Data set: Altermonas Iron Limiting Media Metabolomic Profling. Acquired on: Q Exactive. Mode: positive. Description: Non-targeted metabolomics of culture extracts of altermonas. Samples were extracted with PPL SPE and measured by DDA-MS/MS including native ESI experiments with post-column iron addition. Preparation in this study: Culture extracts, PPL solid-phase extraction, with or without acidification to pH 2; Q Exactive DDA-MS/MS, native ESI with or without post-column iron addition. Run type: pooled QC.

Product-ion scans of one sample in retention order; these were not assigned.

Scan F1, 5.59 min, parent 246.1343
171.0140|1.000;197.0661|0.857;223.1181|0.450;153.0034|0.240;179.0554|0.234;155.0191|0.185;205.1075|0.142;181.0710|0.038;137.0084|0.038;220.0819|0.029;194.0301|0.023

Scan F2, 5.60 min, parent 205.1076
171.0139|1.000;197.0659|0.265;163.9404|0.233;153.0037|0.221;155.0192|0.188;140.9693|0.166;181.9507|0.152;120.0346|0.142;84.9604|0.140;113.9640|0.112;128.9511|0.103;158.9609|0.092;149.9744|0.089;146.9617|0.087;164.0744|0.080;172.0138|0.073;161.0739|0.072;149.0242|0.061;179.0568|0.057;131.9744|0.053;125.9642|0.049;140.0117|0.045

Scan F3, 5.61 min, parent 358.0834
292.0119|1.000;242.9440|0.921;249.9648|0.828;268.9959|0.280;226.9488|0.226;260.9546|0.182;265.9601|0.141;310.0217|0.132;330.0970|0.125;312.0859|0.093;267.9750|0.084;275.0092|0.081;340.2368|0.076;287.0063|0.057;308.0378|0.055;320.0444|0.054;291.9792|0.050;244.9591|0.047;95.0161|0.046;333.0374|0.044;244.9235|0.044;250.9852|0.041

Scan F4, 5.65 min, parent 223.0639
149.0235|1.000;171.0141|0.863;197.0662|0.720;223.0639|0.550;153.0035|0.197;155.0191|0.163;179.0555|0.157;199.9968|0.122;176.9807|0.121;140.9619|0.091;205.1075|0.089;158.9725|0.080;209.0114|0.070;112.9672|0.070;207.0314|0.059;177.1277|0.052;181.0712|0.031;194.0303|0.031;141.9960|0.030;137.0084|0.030;97.0653|0.027;149.0600|0.027

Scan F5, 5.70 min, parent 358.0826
292.0118|1.000;242.9438|0.945;249.9649|0.786;268.9961|0.265;260.9543|0.219;226.9484|0.211;265.9600|0.154;330.0982|0.141;275.0088|0.121;310.0216|0.098;340.2365|0.086;312.0869|0.074;287.0072|0.060;267.9753|0.060;95.0162|0.055;266.0804|0.055;284.9414|0.051;244.9591|0.050;291.9788|0.049;223.9615|0.049;333.0380|0.047;322.2271|0.046

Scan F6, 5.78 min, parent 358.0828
292.0118|1.000;242.9438|0.887;249.9648|0.743;268.9957|0.269;226.9485|0.263;260.9545|0.198;265.9594|0.176;275.0093|0.109;310.0236|0.085;312.0856|0.076;267.9751|0.070;287.0061|0.060;340.2383|0.060;333.0376|0.058;223.9618|0.052;244.9599|0.052;295.2268|0.049;228.9279|0.042;284.9424|0.038;320.0437|0.036;244.9226|0.034;330.0964|0.032

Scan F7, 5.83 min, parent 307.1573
229.0016|1.000;307.1562|0.619;214.9859|0.505;213.0071|0.308;257.0326|0.295;247.0117|0.270;197.0112|0.228;255.0536|0.218;239.0592|0.185;225.0435|0.179;230.9811|0.153;121.0286|0.151;90.9774|0.134;241.0386|0.124;232.9970|0.117;283.0855|0.091;198.9917|0.080;248.9908|0.068;213.0533|0.067;242.9450|0.064;267.0896|0.062;297.0845|0.061

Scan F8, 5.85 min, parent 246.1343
171.0140|1.000;197.0661|0.855;223.1181|0.462;153.0034|0.247;179.0554|0.230;155.0190|0.200;205.1075|0.151;181.0712|0.037;137.0083|0.036;220.0821|0.036;194.0301|0.031

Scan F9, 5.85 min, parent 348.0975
297.0859|1.000;279.0751|0.921;307.0705|0.741;295.2267|0.371;325.0807|0.236;277.2166|0.191;307.1575|0.191;229.0027|0.140;280.0969|0.122;226.9707|0.078;253.0237|0.074;261.0655|0.066;214.9856|0.064;299.0649|0.064;348.0948|0.056;271.0342|0.056;320.1019|0.055;302.0916|0.054;113.0964|0.054;208.9613|0.052;281.0541|0.050;185.1171|0.050

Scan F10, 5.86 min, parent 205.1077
171.0140|1.000;197.0660|0.310;153.0034|0.196;155.0190|0.188;172.0146|0.143;120.0351|0.105;164.0742|0.089;84.9604|0.085;113.9645|0.079;163.9410|0.066;153.0663|0.063;76.9862|0.059;158.9615|0.055;128.9510|0.052;131.9746|0.048;141.0581|0.040;163.9849|0.039;99.0117|0.038;129.0403|0.038;205.1056|0.037;132.0424|0.036;194.0311|0.035

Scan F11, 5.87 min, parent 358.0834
292.0119|1.000;242.9439|0.900;249.9649|0.726;268.9960|0.277;226.9489|0.233;265.9595|0.178;310.0226|0.159;260.9548|0.154;275.0103|0.077;267.9752|0.063;223.9617|0.056;270.9748|0.054;287.0060|0.052;284.9428|0.045;244.9593|0.045;312.0853|0.043;330.0976|0.042;308.0344|0.042;277.9966|0.041;333.0377|0.040;228.9286|0.039;340.2364|0.037

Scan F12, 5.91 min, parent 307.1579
229.0016|1.000;307.1571|0.459;214.9859|0.441;213.0065|0.263;257.0327|0.260;255.0531|0.231;247.0129|0.224;197.0114|0.206;239.0593|0.178;232.9957|0.163;198.9920|0.133;241.0390|0.130;225.0435|0.127;230.9818|0.107;90.9774|0.082;283.0859|0.080;248.9921|0.079;267.0898|0.064;275.0441|0.053;121.0288|0.052;297.0869|0.050;213.0538|0.048

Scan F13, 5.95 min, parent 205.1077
171.0140|1.000;197.0662|0.318;155.0195|0.185;153.0031|0.179;120.0345|0.119;172.0146|0.096;179.0555|0.070;113.9644|0.060;99.0115|0.059;205.1049|0.058;163.9400|0.052;164.0743|0.049;198.0683|0.047;153.0661|0.045;137.0086|0.040;128.9509|0.038;194.0308|0.036;77.0121|0.036;143.0504|0.036;158.9621|0.032;187.1117|0.032;132.0435|0.031

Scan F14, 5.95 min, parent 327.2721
95.0164|1.000;327.2717|0.431;77.0060|0.340;118.0321|0.081;98.9845|0.081;95.0858|0.063;207.1019|0.062;97.1017|0.046;309.2596|0.045;81.0704|0.044;83.0861|0.036;308.0392|0.035;308.0705|0.033;109.0318|0.027;235.0973|0.026;109.1010|0.025;123.0800|0.025;113.0265|0.023;96.9953|0.021;291.1926|0.020

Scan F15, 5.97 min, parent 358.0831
292.0119|1.000;242.9439|0.849;249.9648|0.697;226.9491|0.222;268.9959|0.218;260.9546|0.162;265.9600|0.143;275.0096|0.118;310.0225|0.091;277.9958|0.071;287.0071|0.065;295.2276|0.062;333.0369|0.060;267.9751|0.056;312.0864|0.048;223.9617|0.046;330.0977|0.040;284.9412|0.040;250.9855|0.033;308.0764|0.033;262.9328|0.033;340.2368|0.033

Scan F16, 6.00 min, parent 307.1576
229.0015|1.000;307.1567|0.469;214.9859|0.426;257.0327|0.325;213.0067|0.277;247.0122|0.248;255.0530|0.202;239.0583|0.188;232.9965|0.164;230.9802|0.132;197.0115|0.131;225.0430|0.118;241.0379|0.118;198.9913|0.108;267.0901|0.097;283.0848|0.076;248.9909|0.062;90.9771|0.044;210.9906|0.044;275.0432|0.034;297.0853|0.031;266.1780|0.024

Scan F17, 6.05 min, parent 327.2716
95.0164|1.000;327.2716|0.371;77.0060|0.340;118.0323|0.074;81.0703|0.053;97.1015|0.044;95.0860|0.039;98.9847|0.039;309.2610|0.031;109.1017|0.027;291.1985|0.021;109.0322|0.020

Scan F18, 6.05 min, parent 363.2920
322.1050|1.000;95.0164|0.526;77.0060|0.167;327.2718|0.107;118.0323|0.057;309.2607|0.047;97.1018|0.039;147.0836|0.028;83.0861|0.027;161.0992|0.025;328.2731|0.021

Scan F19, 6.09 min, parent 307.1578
229.0016|1.000;307.1571|0.454;214.9860|0.416;257.0326|0.274;213.0067|0.258;255.0535|0.240;247.0122|0.224;232.9969|0.177;239.0584|0.176;197.0120|0.123;241.0380|0.118;225.0427|0.118;198.9910|0.105;230.9810|0.103;248.9923|0.096;283.0847|0.084;267.0901|0.079;275.0439|0.071;266.0687|0.045;90.9772|0.042;252.0184|0.036;266.1806|0.024

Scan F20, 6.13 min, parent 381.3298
381.3296|1.000;145.0429|0.153;129.0481|0.118;363.3189|0.073;365.2979|0.038;347.2879|0.022;131.0273|0.018;113.0169|0.012;147.0219|0.010;345.2751|0.007;95.0164|0.005

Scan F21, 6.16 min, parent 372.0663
98.9846|1.000;283.2630|0.539;174.9922|0.358;269.2664|0.241;250.9998|0.167;116.0707|0.083;327.0077|0.080;308.0674|0.072;95.0165|0.055;268.2625|0.053;134.0813|0.049;331.1859|0.042;308.0372|0.041;123.0809|0.040;95.0860|0.038;370.2265|0.036;98.1051|0.033

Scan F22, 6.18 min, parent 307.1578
229.0015|1.000;307.1580|0.488;214.9859|0.462;257.0328|0.272;213.0065|0.267;255.0535|0.238;247.0121|0.212;239.0585|0.193;232.9964|0.174;197.0117|0.144;241.0380|0.135;225.0428|0.131;230.9806|0.115;198.9910|0.097;267.0900|0.091;283.0852|0.080;248.9915|0.064;275.0437|0.061;252.0185|0.033;210.9918|0.029;90.9772|0.022

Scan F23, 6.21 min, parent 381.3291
381.3296|1.000;145.0428|0.162;129.0480|0.112;363.3190|0.070;365.2982|0.035;347.2877|0.025;131.0274|0.020;147.0223|0.011;113.0169|0.009;345.2727|0.006;95.0163|0.005

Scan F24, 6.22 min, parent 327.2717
95.0164|1.000;327.2717|0.408;77.0060|0.301;98.9847|0.098;118.0323|0.091;97.1016|0.043;81.0705|0.041;309.2612|0.040;95.0861|0.038;83.0862|0.030;291.1968|0.025;113.0267|0.023;109.1015|0.021

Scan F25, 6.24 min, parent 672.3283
268.0966|1.000;314.1385|0.360;286.1072|0.233

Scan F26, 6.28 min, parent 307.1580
229.0015|1.000;214.9858|0.463;307.1575|0.461;257.0327|0.300;213.0065|0.266;247.0120|0.228;255.0535|0.209;239.0585|0.170;197.0118|0.141;232.9962|0.134;225.0428|0.130;241.0376|0.127;230.9809|0.110;198.9911|0.089;248.9915|0.079;267.0897|0.079;283.0848|0.077;275.0430|0.075;289.1796|0.044;210.9902|0.035;252.0173|0.031;231.0165|0.021

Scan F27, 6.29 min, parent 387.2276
268.0968|1.000;286.1074|0.361;314.1385|0.150

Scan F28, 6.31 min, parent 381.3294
381.3294|1.000;145.0428|0.153;129.0480|0.116;363.3190|0.071;365.2980|0.036;347.2877|0.025;131.0273|0.020;147.0220|0.012;113.0168|0.011;95.0163|0.006

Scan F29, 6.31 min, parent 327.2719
95.0164|1.000;327.2714|0.470;77.0060|0.300;118.0321|0.114;309.2610|0.038;95.0861|0.033;97.1017|0.030;81.0704|0.030;83.0861|0.029;98.9846|0.027;113.0266|0.026;109.1012|0.025;109.0319|0.021

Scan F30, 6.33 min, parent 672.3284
268.0968|1.000;314.1386|0.390;286.1074|0.311

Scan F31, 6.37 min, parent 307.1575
229.0014|1.000;307.1572|0.449;214.9857|0.440;257.0325|0.297;213.0064|0.266;247.0119|0.229;255.0533|0.218;239.0585|0.191;232.9964|0.143;197.0116|0.138;241.0377|0.136;225.0428|0.132;230.9809|0.102;198.9909|0.099;267.0895|0.099;283.0846|0.087;248.9911|0.082;275.0434|0.066;252.0175|0.048;210.9902|0.034;238.0019|0.024;231.0183|0.023

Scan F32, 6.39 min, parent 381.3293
381.3293|1.000;145.0428|0.159;129.0480|0.118;363.3190|0.069;365.2985|0.037;347.2877|0.027;131.0273|0.021;113.0168|0.013;363.2367|0.009;147.0221|0.008;345.2733|0.006;95.0163|0.005

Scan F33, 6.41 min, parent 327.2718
95.0164|1.000;327.2713|0.432;77.0060|0.307;118.0321|0.106;97.1016|0.040;309.2615|0.038;95.0860|0.036;83.0860|0.033;81.0705|0.031;113.0267|0.024;109.1016|0.021

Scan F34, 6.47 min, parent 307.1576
229.0015|1.000;307.1574|0.468;214.9858|0.460;257.0327|0.283;213.0065|0.255;247.0120|0.228;255.0535|0.221;239.0585|0.177;232.9963|0.154;197.0117|0.147;225.0429|0.134;241.0378|0.128;230.9809|0.112;198.9909|0.096;267.0899|0.085;283.0848|0.077;248.9912|0.074;275.0435|0.065;252.0175|0.046;210.9903|0.031;231.0182|0.022;238.0012|0.021

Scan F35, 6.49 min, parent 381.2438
381.2438|1.000;145.0428|0.120;129.0481|0.086;363.3192|0.054;363.2332|0.032;365.2982|0.029;347.2883|0.016;131.0274|0.010;147.0223|0.009;95.0165|0.008

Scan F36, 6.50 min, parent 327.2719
95.0164|1.000;327.2715|0.469;77.0060|0.319;118.0322|0.114;309.2614|0.041;97.1017|0.040;81.0705|0.038;83.0861|0.037;95.0860|0.036;109.0320|0.024;113.0268|0.023;109.1015|0.021

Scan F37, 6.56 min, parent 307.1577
229.0015|1.000;307.1574|0.460;214.9858|0.451;257.0326|0.310;213.0066|0.270;255.0534|0.218;247.0120|0.200;239.0585|0.183;241.0378|0.137;197.0117|0.136;232.9966|0.133;225.0429|0.132;230.9809|0.120;198.9909|0.104;267.0898|0.089;283.0847|0.086;248.9913|0.069;275.0431|0.055;252.0172|0.040;210.9905|0.033

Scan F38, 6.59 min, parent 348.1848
307.1574|1.000;229.0014|0.747;214.9858|0.310;257.0326|0.283;255.0534|0.221;239.0584|0.187;213.0065|0.182;247.0119|0.136;197.0117|0.120;241.0379|0.117;225.0429|0.114;267.0898|0.099;283.0846|0.094;232.9964|0.079;230.9807|0.078;198.9910|0.064;275.0432|0.043;248.9914|0.035;95.0163|0.034;252.0173|0.030;210.9909|0.027

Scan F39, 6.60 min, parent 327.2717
95.0164|1.000;327.2718|0.426;77.0060|0.326;118.0322|0.116;309.2608|0.040;97.1016|0.038;95.0860|0.033;81.0705|0.031;83.0861|0.028;113.0268|0.022;109.0319|0.021

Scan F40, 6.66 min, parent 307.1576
229.0014|1.000;214.9858|0.458;307.1574|0.450;257.0327|0.281;213.0065|0.245;255.0534|0.203;239.0585|0.172;247.0119|0.156;197.0116|0.139;241.0377|0.138;230.9807|0.127;225.0429|0.117;232.9964|0.098;198.9909|0.097;267.0898|0.079;283.0847|0.074;248.9911|0.048;275.0432|0.044;252.0172|0.038;210.9908|0.036;196.9742|0.020

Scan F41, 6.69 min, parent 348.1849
307.1573|1.000;229.0014|0.712;214.9857|0.291;257.0326|0.261;255.0534|0.211;239.0584|0.177;213.0065|0.175;247.0119|0.129;225.0429|0.112;241.0377|0.108;197.0116|0.101;283.0847|0.095;267.0897|0.091;230.9807|0.086;232.9963|0.078;198.9909|0.063;275.0432|0.042;248.9911|0.042;252.0173|0.030;210.9908|0.024;95.0163|0.021

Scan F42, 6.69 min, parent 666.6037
171.0140|1.000;155.0191|0.224;391.3058|0.195;153.0034|0.187;643.5879|0.181;194.0300|0.061;407.3001|0.045;137.0084|0.032;389.2899|0.025;172.9930|0.020

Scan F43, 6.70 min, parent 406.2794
365.1358|1.000;223.0638|0.904;365.2476|0.583;299.0623|0.536;225.0429|0.510;167.0556|0.342;129.0186|0.266;185.0807|0.218;297.0824|0.121;365.2088|0.100;149.0452|0.093;227.0231|0.089;259.1553|0.079;254.9993|0.072;297.0489|0.064;171.0143|0.063;308.0559|0.063;329.0171|0.054;360.3279|0.054;371.2568|0.050;339.0931|0.048;281.0514|0.047

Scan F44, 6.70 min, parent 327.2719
95.0164|1.000;77.0060|0.315;327.2715|0.302;118.0321|0.118;309.2607|0.045;97.1016|0.039;83.0861|0.032;95.0860|0.032;81.0704|0.030;109.1015|0.021;113.0267|0.020

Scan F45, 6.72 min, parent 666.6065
171.0140|1.000;391.3065|0.210;643.5887|0.192;155.0190|0.187;153.0034|0.171;194.0302|0.067;336.1201|0.055;407.3022|0.043;172.9938|0.036;414.3216|0.025;137.0085|0.024;178.0342|0.021

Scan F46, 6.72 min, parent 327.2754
95.0164|1.000;77.0060|0.387;327.2731|0.205;118.0322|0.102;309.2607|0.047;97.1016|0.033;83.0862|0.030;95.0860|0.030;81.0705|0.029;109.0320|0.022

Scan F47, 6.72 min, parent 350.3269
309.1555|1.000;230.9986|0.659;259.0301|0.241;216.9828|0.241;241.0559|0.180;257.0513|0.171;215.0037|0.156;230.0014|0.126;249.0094|0.118;89.0603|0.117;227.2008|0.110;269.0876|0.109;243.0350|0.099;151.0966|0.098;285.0825|0.096;227.0402|0.091;199.0084|0.073;234.9933|0.068;308.1579|0.060;200.9874|0.060;232.9768|0.055;305.2716|0.051

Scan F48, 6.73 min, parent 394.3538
353.2663|1.000;349.2952|0.256;89.0603|0.180;195.1229|0.133;133.0860|0.089;227.2001|0.052;353.2080|0.051;177.1119|0.026;151.0961|0.023;333.2382|0.021

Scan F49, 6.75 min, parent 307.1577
229.0015|1.000;307.1575|0.449;214.9859|0.439;257.0327|0.293;213.0066|0.247;255.0535|0.206;239.0585|0.183;197.0117|0.146;230.9810|0.135;225.0430|0.133;247.0121|0.125;241.0379|0.123;198.9910|0.095;267.0899|0.086;232.9963|0.079;283.0847|0.078;210.9908|0.044;248.9912|0.041;275.0436|0.037;252.0175|0.030;196.9751|0.023

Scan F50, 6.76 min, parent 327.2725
95.0164|1.000;327.2744|0.437;77.0060|0.360;118.0322|0.110;309.2607|0.046;97.1017|0.038;81.0705|0.032;95.0860|0.029;83.0861|0.028;109.0319|0.025

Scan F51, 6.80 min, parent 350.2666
350.2661|1.000;304.2611|0.931;309.1555|0.393;230.9988|0.231;185.1538|0.186;216.9830|0.084;259.0303|0.083;257.0508|0.076;241.0554|0.064;215.0038|0.055;230.0009|0.050;243.0354|0.049;249.0097|0.049;151.0969|0.043;89.0603|0.043;227.0404|0.035;149.0235|0.033;269.0898|0.032;150.0273|0.030;234.9943|0.030;232.9784|0.028;285.0841|0.027

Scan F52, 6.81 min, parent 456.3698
171.0141|1.000;197.0661|0.482;433.3531|0.275;155.0191|0.206;153.0035|0.171;179.0557|0.102;391.3051|0.051;194.0302|0.045;137.0086|0.041;220.0811|0.038;415.3439|0.022;181.0714|0.021;178.0351|0.021;172.9935|0.020

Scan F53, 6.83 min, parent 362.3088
327.2715|1.000;95.0164|0.684;77.0060|0.272;321.2402|0.189;118.0322|0.082;309.2605|0.059;97.1017|0.041;249.2573|0.031;95.0860|0.027;83.0862|0.026;81.0706|0.024;90.9773|0.023

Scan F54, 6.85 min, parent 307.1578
229.0016|1.000;214.9860|0.486;307.1578|0.482;257.0329|0.335;213.0067|0.249;247.0121|0.216;255.0536|0.199;239.0587|0.198;232.9966|0.168;197.0118|0.159;241.0381|0.134;225.0426|0.117;198.9912|0.108;230.9812|0.103;283.0847|0.099;267.0904|0.088;275.0434|0.084;149.0234|0.082;248.9914|0.068;252.0179|0.054;85.1019|0.037;172.1416|0.036

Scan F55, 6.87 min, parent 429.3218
429.3194|1.000;171.0140|0.180;197.0659|0.103;309.1550|0.076;155.0189|0.024;153.0036|0.023;230.9987|0.022;169.0351|0.019;179.0557|0.017;307.1580|0.015;214.9856|0.015;359.0295|0.012;368.7816|0.011;83.0863|0.011;81.1001|0.011;340.1475|0.010;82.9456|0.010;81.9838|0.009

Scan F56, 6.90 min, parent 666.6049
171.0140|1.000;391.3061|0.213;155.0191|0.205;643.5876|0.185;153.0035|0.171;194.0302|0.061;407.3003|0.043;137.0086|0.030;156.9980|0.026;178.0355|0.021

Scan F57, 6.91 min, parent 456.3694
171.0140|1.000;197.0661|0.469;433.3530|0.269;153.0034|0.186;155.0191|0.185;179.0557|0.093;194.0301|0.055;391.3070|0.046;137.0085|0.038;220.0815|0.031;181.0708|0.028

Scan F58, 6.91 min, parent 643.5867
171.0141|1.000;643.5884|0.225;155.0194|0.213;391.3058|0.180;153.0037|0.178;194.0307|0.062;407.3004|0.045;137.0091|0.038;307.9405|0.038;234.2003|0.035;209.8879|0.029;156.9989|0.028

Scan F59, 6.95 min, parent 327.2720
95.0164|1.000;327.2725|0.688;77.0060|0.328;118.0323|0.113;117.0370|0.059;145.0681|0.054;131.0524|0.051;81.0704|0.047;309.2608|0.039;83.0862|0.037;95.0860|0.036;97.1017|0.033;113.0268|0.030;109.1015|0.029;249.2585|0.023

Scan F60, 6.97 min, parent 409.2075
368.2669|1.000;283.0306|0.510;254.9632|0.382;325.0771|0.380;254.9984|0.292;367.1253|0.286;268.9774|0.232;240.9835|0.214;297.0463|0.183;369.1392|0.159;256.9784|0.156;297.0101|0.151;273.1796|0.135;270.9950|0.133;341.0721|0.128;299.0257|0.120;327.0936|0.112;285.0465|0.110;367.2630|0.102;339.0926|0.097;313.0394|0.089;299.0611|0.084
